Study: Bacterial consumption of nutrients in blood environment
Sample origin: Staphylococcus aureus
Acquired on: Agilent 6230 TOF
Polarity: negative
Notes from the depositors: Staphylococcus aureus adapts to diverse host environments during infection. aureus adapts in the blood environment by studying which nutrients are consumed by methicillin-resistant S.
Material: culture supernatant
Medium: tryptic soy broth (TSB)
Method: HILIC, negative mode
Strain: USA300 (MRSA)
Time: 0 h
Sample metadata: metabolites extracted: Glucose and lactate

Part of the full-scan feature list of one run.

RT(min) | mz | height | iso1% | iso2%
4.52 | 391.100 | 1.1e6 | 16 | 37
4.52 | 469.116 | 2.3e5 | 18 | 5
4.52 | 401.132 | 1.5e5 | - | -
4.52 | 356.135 | 1.4e5 | - | -
4.53 | 615.261 | 6.5e4 | 35 | 14
4.57 | 380.192 | 1.1e5 | - | -
4.62 | 302.065 | 4.6e6 | 14 | 33
4.62 | 329.085 | 6.3e5 | 13 | 3
4.62 | 312.094 | 2.5e5 | 15 | 4
4.63 | 380.082 | 1.6e6 | 17 | 3
4.63 | 553.249 | 6.8e4 | - | -
4.63 | 468.220 | 6.2e4 | - | -
4.72 | 91.003 | 4.9e6 | 3 | 1
4.72 | 681.176 | 7.9e4 | 31 | 10
4.72 | 337.170 | 6.5e4 | - | -
4.75 | 362.100 | 2.5e5 | 19 | 33
4.75 | 373.122 | 1.4e5 | - | -
4.82 | 293.110 | 1.2e5 | - | -
4.82 | 203.082 | 5.9e4 | - | -
4.83 | 326.126 | 1.3e5 | - | -
4.85 | 259.129 | 3.7e6 | 14 | -
4.85 | 313.129 | 9.1e4 | - | -
4.87 | 322.153 | 3.0e6 | 16 | 34
4.87 | 286.176 | 1.0e6 | 17 | 2
4.87 | 201.123 | 5.0e5 | - | -
4.87 | 425.272 | 5.0e5 | 26 | 4
4.87 | 336.168 | 4.2e5 | - | -
4.87 | 422.178 | 3.1e5 | - | -
4.87 | 376.198 | 2.9e5 | 23 | -
4.87 | 461.245 | 1.9e5 | 29 | 44
4.87 | 340.223 | 1.9e5 | 19 | -
4.87 | 448.228 | 1.8e5 | 32 | 8
4.87 | 243.169 | 1.7e5 | 14 | -
4.87 | 445.222 | 1.5e5 | 25 | 36
4.87 | 380.199 | 1.5e5 | - | -
4.87 | 338.165 | 1.5e5 | 19 | -
4.87 | 315.116 | 1.5e5 | - | -
4.87 | 300.190 | 1.4e5 | 20 | -
4.87 | 164.070 | 1.4e5 | 11 | -
4.87 | 409.241 | 1.2e5 | 29 | -
4.87 | 485.260 | 1.1e5 | 30 | -
4.87 | 354.129 | 1.1e5 | - | -
4.87 | 394.166 | 1.0e5 | 27 | -
4.87 | 488.301 | 9.9e4 | - | -
4.87 | 337.163 | 9.7e4 | - | -
4.87 | 414.181 | 9.2e4 | - | -
4.87 | 454.214 | 9.1e4 | - | -
4.87 | 357.160 | 8.7e4 | - | -
4.87 | 200.047 | 7.2e4 | - | -
4.87 | 712.456 | 7.2e4 | 41 | -
4.87 | 423.189 | 7.1e4 | - | -
4.87 | 627.405 | 7.0e4 | 39 | 32
4.87 | 202.123 | 6.7e4 | - | -
4.87 | 328.183 | 6.6e4 | - | -
4.87 | 342.237 | 6.3e4 | - | -
4.87 | 263.995 | 6.3e4 | - | -
4.88 | 400.168 | 4.4e5 | 22 | -
4.88 | 237.099 | 4.3e5 | 13 | 31
4.88 | 378.210 | 2.5e5 | - | -
4.88 | 349.171 | 1.9e5 | - | -
4.88 | 279.145 | 1.9e5 | - | -
4.88 | 573.359 | 1.4e5 | - | -
4.88 | 269.108 | 9.2e4 | - | -
4.88 | 345.125 | 7.5e4 | - | -
4.90 | 539.265 | 1.5e5 | 31 | 26
4.90 | 268.103 | 7.2e4 | - | -
4.90 | 343.093 | 6.1e4 | - | -
4.93 | 299.111 | 8.9e4 | - | -
4.93 | 579.321 | 5.9e4 | - | -
4.95 | 545.282 | 1.5e5 | - | -
4.95 | 261.129 | 1.4e5 | 16 | -
4.95 | 429.237 | 1.4e5 | - | -
4.95 | 546.308 | 1.0e5 | 31 | 56
4.95 | 471.279 | 1.0e5 | - | -
4.95 | 297.104 | 1.0e5 | - | -
4.95 | 406.194 | 7.6e4 | - | -
4.95 | 396.166 | 6.6e4 | 28 | -
4.95 | 552.283 | 6.0e4 | - | -
4.97 | 343.147 | 3.3e5 | - | -
4.97 | 459.315 | 2.9e5 | 26 | -
4.97 | 344.183 | 2.7e5 | - | -
4.97 | 431.283 | 1.4e5 | 21 | -
4.97 | 385.172 | 7.5e4 | - | -
4.98 | 229.154 | 1.0e6 | 14 | -
4.98 | 265.130 | 1.0e6 | - | -
4.98 | 525.247 | 5.0e5 | 30 | 37
4.98 | 134.865 | 2.4e5 | - | -
4.98 | 132.866 | 2.3e5 | - | -
4.98 | 516.338 | 2.2e5 | 27 | -
4.98 | 489.267 | 2.1e5 | - | -
4.98 | 417.267 | 9.7e4 | 22 | -
4.98 | 136.863 | 8.0e4 | - | -
4.98 | 370.152 | 6.7e4 | - | -
5.02 | 328.044 | 2.4e5 | - | -
5.02 | 352.165 | 1.7e5 | 18 | -
5.02 | 263.114 | 1.4e5 | - | -
5.02 | 372.211 | 1.4e5 | - | -
5.02 | 277.087 | 1.3e5 | 15 | -
5.02 | 359.107 | 1.2e5 | - | -
5.02 | 532.299 | 1.2e5 | 32 | -
5.02 | 380.185 | 1.0e5 | - | -
5.02 | 574.167 | 8.8e4 | 29 | -
5.02 | 615.231 | 8.7e4 | 30 | -
5.02 | 354.146 | 8.0e4 | - | -
5.02 | 588.183 | 6.7e4 | - | -
5.02 | 287.080 | 6.6e4 | - | -
5.02 | 474.287 | 6.6e4 | - | -
5.03 | 245.113 | 1.7e6 | 13 | 4
5.03 | 281.090 | 4.6e5 | 15 | 45
5.03 | 223.084 | 3.3e5 | 11 | 38
5.03 | 328.115 | 3.3e5 | - | -
5.03 | 187.107 | 3.0e5 | 11 | -
5.03 | 358.195 | 3.0e5 | 21 | -
5.03 | 633.325 | 2.8e5 | 38 | 11
5.03 | 362.182 | 2.4e5 | 27 | -
5.03 | 326.206 | 1.7e5 | 19 | -
5.03 | 219.079 | 1.6e5 | 14 | -
5.03 | 301.101 | 1.2e5 | - | -
5.03 | 330.114 | 1.1e5 | - | -
5.03 | 749.354 | 7.9e4 | 45 | -
5.03 | 420.131 | 7.7e4 | - | -
5.05 | 366.178 | 5.1e5 | 20 | 34
5.05 | 553.232 | 2.1e5 | 33 | -
5.05 | 293.115 | 1.6e5 | - | -
5.05 | 292.140 | 1.5e5 | - | -
5.05 | 295.106 | 1.5e5 | 17 | -
5.05 | 279.098 | 1.3e5 | - | -
5.05 | 378.174 | 1.1e5 | - | -
5.05 | 251.107 | 8.1e4 | 19 | -
5.05 | 406.135 | 8.0e4 | - | -
5.05 | 440.199 | 6.3e4 | - | -
5.05 | 345.126 | 6.2e4 | - | -
5.07 | 473.209 | 3.0e5 | 25 | -
5.07 | 253.095 | 1.9e5 | 12 | -
5.07 | 388.172 | 1.9e5 | - | -
5.07 | 374.156 | 1.8e5 | 20 | -
5.07 | 311.038 | 8.5e4 | - | -
5.07 | 393.190 | 7.2e4 | - | -
5.07 | 331.113 | 6.6e4 | - | -
5.07 | 590.329 | 6.2e4 | - | -
5.07 | 506.263 | 6.1e4 | - | -
5.08 | 132.029 | 6.8e5 | 6 | -
5.08 | 146.045 | 5.5e5 | 7 | 9
5.08 | 330.189 | 2.6e5 | - | -
5.08 | 316.157 | 1.5e5 | 18 | -
5.08 | 459.230 | 1.4e5 | 27 | -
5.08 | 518.316 | 9.3e4 | - | -
5.08 | 477.252 | 7.2e4 | - | -
5.08 | 433.232 | 7.1e4 | - | -
5.08 | 887.468 | 6.0e4 | 52 | 20
5.10 | 517.215 | 1.5e5 | - | -
5.10 | 463.242 | 8.1e4 | - | -
5.10 | 545.283 | 7.5e4 | - | -
5.10 | 391.206 | 6.1e4 | - | -
5.10 | 556.312 | 5.9e4 | - | -
5.12 | 602.283 | 1.6e5 | - | -
5.12 | 275.087 | 1.3e5 | 11 | -
5.12 | 346.158 | 1.3e5 | - | -
5.12 | 261.072 | 9.6e4 | - | -
5.12 | 756.397 | 8.9e4 | 45 | 18
5.13 | 435.243 | 1.1e5 | 25 | -
5.13 | 504.300 | 1.0e5 | - | -
5.13 | 449.256 | 1.0e5 | 25 | -
5.13 | 548.323 | 7.9e4 | - | -
5.15 | 405.232 | 9.5e4 | - | -
5.17 | 217.117 | 6.8e5 | 12 | -
5.17 | 383.229 | 5.2e5 | 22 | -
5.18 | 560.275 | 4.9e5 | 30 | -
5.18 | 173.092 | 2.1e5 | - | -
5.18 | 203.102 | 1.8e5 | - | -
5.18 | 318.165 | 1.5e5 | 15 | -
5.18 | 528.283 | 1.4e5 | 36 | -
5.18 | 134.046 | 1.4e5 | - | -
5.18 | 244.129 | 9.4e4 | - | -
5.18 | 180.051 | 9.4e4 | - | -
5.18 | 258.144 | 7.3e4 | - | -
5.18 | 288.155 | 7.2e4 | - | -
5.18 | 213.123 | 7.1e4 | - | -
5.25 | 724.871 | 1.2e5 | - | -
5.25 | 860.846 | 7.0e4 | - | -
5.27 | 656.884 | 1.4e5 | - | -
5.27 | 792.858 | 9.3e4 | 16 | -
5.30 | 248.959 | 1.1e6 | 5 | 2
5.30 | 180.972 | 8.9e5 | 4 | 2
5.30 | 316.947 | 7.5e5 | 6 | 3
5.30 | 384.934 | 5.2e5 | 7 | 3
5.30 | 452.921 | 3.0e5 | 9 | 4
5.30 | 252.045 | 7.0e4 | 9 | -
5.32 | 520.909 | 2.5e5 | 10 | 4
5.32 | 588.896 | 1.9e5 | 11 | 4
5.32 | 184.058 | 1.2e5 | 8 | -
5.46 | 549.166 | 9.3e4 | 24 | 8
5.95 | 189.087 | 7.1e4 | 11 | -
6.13 | 118.050 | 8.3e5 | - | -
6.13 | 186.037 | 7.9e5 | 7 | -
6.13 | 254.024 | 3.0e5 | - | -
6.13 | 322.012 | 9.9e4 | - | -
6.13 | 229.079 | 7.6e4 | - | -
6.13 | 389.999 | 6.3e4 | 13 | -
6.15 | 259.090 | 2.8e5 | - | -
6.15 | 260.122 | 7.6e4 | - | -
6.23 | 225.060 | 7.2e4 | - | -
6.23 | 112.039 | 7.1e4 | - | -
6.43 | 172.021 | 3.8e5 | - | -
6.43 | 104.034 | 2.9e5 | 4 | -
6.45 | 240.008 | 1.4e5 | 7 | -
6.48 | 231.058 | 1.2e5 | 8 | -
6.50 | 135.970 | 1.1e5 | - | -
6.55 | 132.922 | 7.5e4 | 14 | -
6.65 | 723.501 | 4.8e5 | 43 | 11
6.65 | 713.472 | 4.5e5 | 42 | 43
6.66 | 791.489 | 2.8e5 | 45 | 12
6.95 | 144.922 | 1.5e5 | 15 | 6
6.96 | 175.071 | 1.5e5 | 9 | -
7.05 | 319.161 | 8.1e5 | 15 | 3
7.05 | 387.148 | 4.3e5 | 17 | 3
7.05 | 273.155 | 1.1e5 | 14 | 3
7.05 | 309.132 | 1.0e5 | 14 | 41
7.31 | 199.032 | 5.8e4 | 11 | -
7.35 | 131.045 | 1.5e5 | 7 | -
7.35 | 215.006 | 5.8e4 | - | -
7.51 | 711.219 | 1.1e5 | 28 | 10
7.51 | 795.180 | 7.4e4 | 28 | 16
7.80 | 196.945 | 9.1e4 | - | -
8.08 | 967.003 | 1.1e5 | - | -
8.13 | 128.958 | 3.3e5 | - | -
8.18 | 966.000 | 4.9e5 | - | -
8.68 | 174.087 | 7.9e4 | 10 | -
8.71 | 949.669 | 1.4e5 | 58 | 20
8.71 | 298.150 | 1.2e5 | 16 | -
8.71 | 939.640 | 1.2e5 | 57 | 50
8.71 | 1017.657 | 8.2e4 | 60 | 20
8.78 | 264.933 | 7.8e4 | - | -
8.81 | 366.138 | 7.3e4 | - | -
8.95 | 119.035 | 1.7e5 | - | -
8.98 | 180.971 | 1.5e5 | - | -
9.00 | 242.113 | 8.7e4 | 15 | -
9.01 | 279.108 | 1.3e5 | - | -
9.05 | 214.047 | 1.6e5 | - | -
9.13 | 403.182 | 1.3e5 | 23 | 4
9.16 | 162.076 | 8.0e4 | 10 | -
9.23 | 543.277 | 2.7e5 | 30 | 7
9.23 | 164.037 | 1.1e5 | 9 | 6
9.28 | 506.235 | 1.5e5 | 30 | 6
9.30 | 542.212 | 7.4e4 | - | -
9.36 | 317.145 | 7.0e5 | 15 | 3
9.38 | 353.122 | 1.1e5 | 18 | 40
9.46 | 295.077 | 7.0e4 | - | -
9.48 | 265.093 | 6.8e5 | 14 | 2
9.48 | 339.106 | 2.0e5 | 15 | 35
9.48 | 379.086 | 1.8e5 | 17 | -
9.48 | 303.129 | 1.1e5 | 15 | -
9.50 | 586.283 | 2.9e5 | 30 | 7
9.50 | 301.069 | 2.1e5 | 15 | 33
9.50 | 613.265 | 1.3e5 | 34 | 14
9.50 | 503.192 | 9.5e4 | 28 | 10
9.50 | 541.228 | 6.1e4 | 27 | 14
9.58 | 292.105 | 1.5e5 | 17 | 32
9.58 | 256.129 | 1.2e5 | 13 | -
9.59 | 559.235 | 1.1e5 | 27 | 8
9.61 | 319.125 | 2.1e5 | 15 | -
9.61 | 355.101 | 2.1e5 | 15 | 38
9.61 | 557.224 | 1.0e5 | 25 | -
9.69 | 321.080 | 1.5e5 | - | -
9.69 | 549.215 | 1.3e5 | 29 | 7
9.73 | 243.064 | 9.6e4 | - | -
9.73 | 238.092 | 6.5e4 | - | -
9.78 | 269.080 | 9.8e5 | 14 | 34
9.78 | 237.090 | 5.7e5 | - | -
9.78 | 471.202 | 4.0e5 | 22 | -
9.78 | 296.098 | 1.3e5 | - | -
9.78 | 237.983 | 1.1e5 | - | -
9.78 | 305.078 | 6.4e4 | 14 | -
9.79 | 1077.594 | 9.8e4 | 59 | 21
9.81 | 233.100 | 7.9e4 | 16 | -
9.83 | 279.108 | 2.2e5 | 15 | -
9.89 | 347.097 | 1.8e6 | 17 | 2
9.98 | 351.091 | 1.0e5 | - | -
9.99 | 414.198 | 1.8e5 | 22 | 5
10.08 | 132.867 | 1.2e5 | - | -
10.09 | 293.048 | 9.3e4 | - | -
10.09 | 180.972 | 8.8e4 | - | -
10.11 | 248.959 | 5.2e5 | - | -
10.13 | 134.864 | 1.3e5 | - | -
10.16 | 628.307 | 1.5e5 | 35 | 9
10.23 | 399.154 | 1.4e5 | 22 | 37
10.23 | 461.181 | 9.5e4 | 23 | -
10.24 | 132.922 | 7.3e4 | - | -
10.26 | 337.075 | 4.7e5 | 14 | 2
10.26 | 259.059 | 2.5e5 | 12 | 33
10.28 | 135.970 | 1.6e5 | - | -
10.28 | 286.078 | 6.3e4 | 14 | -
10.29 | 626.297 | 5.3e5 | 35 | -
10.41 | 61.988 | 2.1e5 | - | -
10.41 | 144.922 | 1.9e5 | - | -
10.48 | 80.975 | 1.4e6 | - | -
10.48 | 82.972 | 4.8e5 | 2 | -
10.48 | 134.890 | 9.7e4 | 12 | -
10.48 | 215.031 | 6.7e4 | - | -
10.53 | 955.971 | 3.5e5 | - | -
10.53 | 957.969 | 1.2e5 | 22 | 5
10.56 | 208.971 | 8.1e4 | 10 | -
10.59 | 429.128 | 1.0e5 | 23 | 39
10.66 | 286.070 | 4.8e5 | 14 | 36
10.66 | 364.086 | 4.4e5 | 16 | 3
10.66 | 488.192 | 1.9e5 | 25 | 10
10.66 | 313.089 | 8.5e4 | 14 | -
10.68 | 660.309 | 9.0e4 | 38 | 11
10.73 | 956.974 | 7.4e4 | - | -
10.78 | 532.236 | 9.3e4 | 27 | 7
10.83 | 300.085 | 4.6e5 | 14 | 33
10.83 | 378.102 | 3.1e5 | 16 | 3
10.83 | 502.208 | 1.6e5 | 24 | 9
10.83 | 275.123 | 1.3e5 | 16 | -
10.83 | 327.105 | 7.7e4 | 16 | -
10.93 | 580.309 | 8.9e5 | 31 | 7
10.96 | 698.310 | 7.6e4 | 37 | -
10.99 | 134.867 | 8.8e4 | - | -
11.04 | 373.065 | 2.2e5 | - | -
11.04 | 170.943 | 1.0e5 | - | -
11.04 | 197.962 | 8.6e4 | - | -
11.09 | 295.049 | 1.5e5 | 11 | 39
11.09 | 497.171 | 7.1e4 | 22 | 16
11.11 | 322.068 | 6.2e4 | - | -
11.13 | 96.960 | 1.4e5 | - | -
11.13 | 102.956 | 7.8e4 | - | -
11.28 | 263.090 | 2.8e5 | 12 | 33
11.29 | 341.107 | 1.5e5 | 15 | -
11.29 | 465.212 | 1.3e5 | 24 | 9
11.33 | 190.037 | 2.7e5 | 8 | 31
11.33 | 303.121 | 2.2e5 | 17 | 38
11.33 | 505.243 | 1.1e5 | 25 | -
11.33 | 217.056 | 6.6e4 | 9 | -
11.33 | 673.316 | 6.4e4 | 34 | -
11.34 | 381.138 | 4.8e5 | - | -
11.34 | 687.418 | 4.2e5 | 42 | -
11.34 | 392.160 | 2.6e5 | 20 | -
11.34 | 524.247 | 1.9e5 | 28 | 6
11.34 | 535.298 | 6.3e4 | 34 | -
11.34 | 453.210 | 6.1e4 | 29 | -
11.36 | 268.054 | 1.0e6 | - | -
11.36 | 422.214 | 1.6e5 | - | -
11.36 | 477.281 | 7.8e4 | 31 | -
11.38 | 574.335 | 1.2e6 | 36 | 8
11.38 | 309.130 | 8.7e5 | 17 | 2
11.38 | 688.332 | 1.2e5 | 35 | 10
11.38 | 387.223 | 9.5e4 | 22 | -
11.41 | 267.145 | 7.4e5 | - | -
11.41 | 268.144 | 1.3e5 | 11 | -
11.41 | 328.172 | 6.9e4 | - | -
11.43 | 154.061 | 1.4e6 | 8 | 1
11.43 | 567.332 | 8.5e4 | 28 | -
11.43 | 521.325 | 7.8e4 | 29 | -
11.44 | 173.103 | 2.7e5 | 9 | -
11.44 | 557.304 | 1.5e5 | 27 | 33
11.44 | 759.425 | 1.1e5 | 34 | 14
11.44 | 347.214 | 7.1e4 | 17 | -
11.46 | 413.250 | 1.1e5 | 22 | -
11.46 | 287.096 | 7.6e4 | - | -
11.46 | 285.101 | 6.5e4 | 14 | -
11.49 | 258.181 | 2.3e5 | 15 | -
11.49 | 354.177 | 1.3e5 | 22 | -
11.49 | 372.174 | 8.2e4 | - | -
11.51 | 241.093 | 8.5e5 | 12 | 2
11.51 | 555.350 | 6.0e5 | 31 | -
11.51 | 359.228 | 2.7e5 | 23 | 4
11.51 | 255.109 | 2.7e5 | 12 | -
11.51 | 395.204 | 2.1e5 | 19 | 9
11.51 | 431.181 | 1.5e5 | - | -
11.51 | 324.166 | 1.3e5 | 19 | 7
11.51 | 420.234 | 1.0e5 | - | -
11.51 | 274.140 | 8.9e4 | 15 | 21
11.51 | 509.197 | 5.9e4 | - | -
11.53 | 358.158 | 9.8e4 | - | -
11.53 | 339.091 | 8.8e4 | - | -
11.54 | 244.165 | 6.7e5 | 15 | -
11.54 | 225.098 | 6.2e5 | 12 | -
11.54 | 253.129 | 3.5e5 | 14 | -
11.54 | 345.212 | 2.2e5 | 19 | -
11.54 | 261.075 | 7.6e4 | 14 | 35
11.54 | 280.141 | 7.1e4 | - | -
11.54 | 380.141 | 6.7e4 | - | -
11.54 | 158.980 | 6.3e4 | - | -
11.56 | 478.191 | 1.2e5 | 27 | -
11.56 | 315.202 | 8.6e4 | 17 | -
11.58 | 364.198 | 2.0e6 | 21 | 3
11.58 | 465.245 | 6.8e4 | 37 | -
11.59 | 487.287 | 3.8e5 | 27 | -
11.59 | 331.197 | 1.1e5 | 17 | -
11.61 | 145.097 | 4.5e5 | 8 | -
11.61 | 547.287 | 1.8e5 | 32 | -
11.61 | 373.191 | 1.5e5 | 23 | -
11.61 | 295.049 | 1.2e5 | 11 | 38
11.61 | 305.078 | 8.5e4 | - | -
11.61 | 497.172 | 6.1e4 | - | -
11.61 | 405.177 | 6.0e4 | - | -
11.63 | 281.072 | 1.2e5 | - | -
11.63 | 191.102 | 9.9e4 | 11 | -
11.63 | 435.234 | 8.8e4 | 30 | -
11.63 | 301.187 | 7.5e4 | 18 | -
